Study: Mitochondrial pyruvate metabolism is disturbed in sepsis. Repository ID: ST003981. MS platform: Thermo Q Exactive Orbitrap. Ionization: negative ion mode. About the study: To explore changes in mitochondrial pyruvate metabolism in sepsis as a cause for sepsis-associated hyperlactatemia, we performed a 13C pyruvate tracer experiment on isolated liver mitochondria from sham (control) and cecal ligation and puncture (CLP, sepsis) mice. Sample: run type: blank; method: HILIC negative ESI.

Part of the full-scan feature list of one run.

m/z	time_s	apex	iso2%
143.127	1257	1.3e6	-
168.067	1258	1.3e6	-
253.119	1258	8.1e5	-
159.106	1259	7.4e5	-
126.092	1259	5.0e5	-
186.113	1260	7.9e6	-
257.122	1260	3.5e5	-
353.160	1262	3.1e5	-
253.191	1263	8.6e5	-
185.045	1263	3.6e5	-
216.087	1263	3.2e5	-
313.212	1263	1.7e6	-
252.087	1264	4.4e5	-
185.028	1265	5.3e6	-
144.103	1265	9.6e5	-
186.031	1267	5.1e5	-
259.137	1267	4.7e5	-
159.106	1268	3.2e5	-
273.189	1269	3.1e5	-
272.186	1273	1.9e6	-
212.165	1275	4.5e6	-
326.196	1275	1.2e6	-
302.196	1275	7.6e5	-
271.154	1275	7.3e5	-
228.132	1276	3.1e5	-
243.123	1278	7.8e5	-
372.201	1278	3.1e5	-
353.160	1278	3.2e5	-
227.128	1279	2.5e6	-
286.238	1280	2.2e6	-
312.180	1280	9.3e5	-
185.045	1280	3.4e5	-
252.123	1280	1.7e6	-
239.090	1281	9.1e5	-
226.072	1281	3.3e5	-
113.097	1282	8.6e6	-
197.082	1282	4.3e5	-
245.139	1284	5.2e5	-
241.108	1284	3.1e5	-
100.934	1285	9.3e6	-
87.009	1285	6.8e6	-
89.024	1285	4.0e6	-
143.071	1285	3.1e6	-
246.134	1285	1.0e6	-
114.101	1285	7.0e5	-
215.092	1285	6.7e5	-
211.061	1285	4.3e5	-
214.145	1285	2.4e6	-
211.153	1285	1.6e6	-
210.150	1287	1.2e7	-
198.077	1287	4.4e5	-
367.160	1287	3.7e5	-
269.113	1288	7.4e5	-
244.118	1289	1.3e6	-
214.108	1290	2.6e6	-
313.248	1290	3.4e5	-
208.134	1291	2.8e6	-
130.087	1293	6.9e5	-
245.158	1293	1.8e6	-
209.137	1294	3.7e5	-
371.290	1294	3.2e5	-
134.895	1296	3.5e5	-
280.131	1296	3.2e5	-
173.082	1297	3.8e6	-
174.077	1297	7.2e5	-
298.237	1298	7.3e5	-
298.128	1298	6.6e5	-
257.150	1298	4.3e5	-
265.130	1302	3.7e5	-
153.056	1302	2.2e6	-
128.108	1305	2.1e6	-
216.124	1305	1.3e6	-
185.101	1305	5.5e5	-
172.106	1305	5.5e5	-
464.105	1306	8.1e5	-
294.131	1307	3.5e5	-
386.253	1307	3.2e5	-
184.098	1308	5.1e6	-
441.296	1308	6.4e5	-
268.227	1308	3.5e5	-
171.103	1309	5.5e6	-
274.165	1309	2.1e6	-
242.103	1309	9.1e5	-
395.148	1309	7.7e5	-
317.207	1309	6.1e5	-
316.175	1309	4.6e5	-
422.202	1309	4.5e5	-
388.269	1309	4.4e5	-
255.072	1309	4.4e5	-
241.108	1309	3.5e5	-
266.133	1309	3.3e5	-
192.139	1310	1.7e6	-
264.136	1310	1.0e6	-
157.106	1311	1.2e6	-
297.217	1312	3.8e5	-
194.118	1317	8.1e5	-
250.119	1317	4.5e5	-
240.069	1320	3.8e5	-
280.154	1321	9.9e5	-
211.097	1323	5.8e5	-
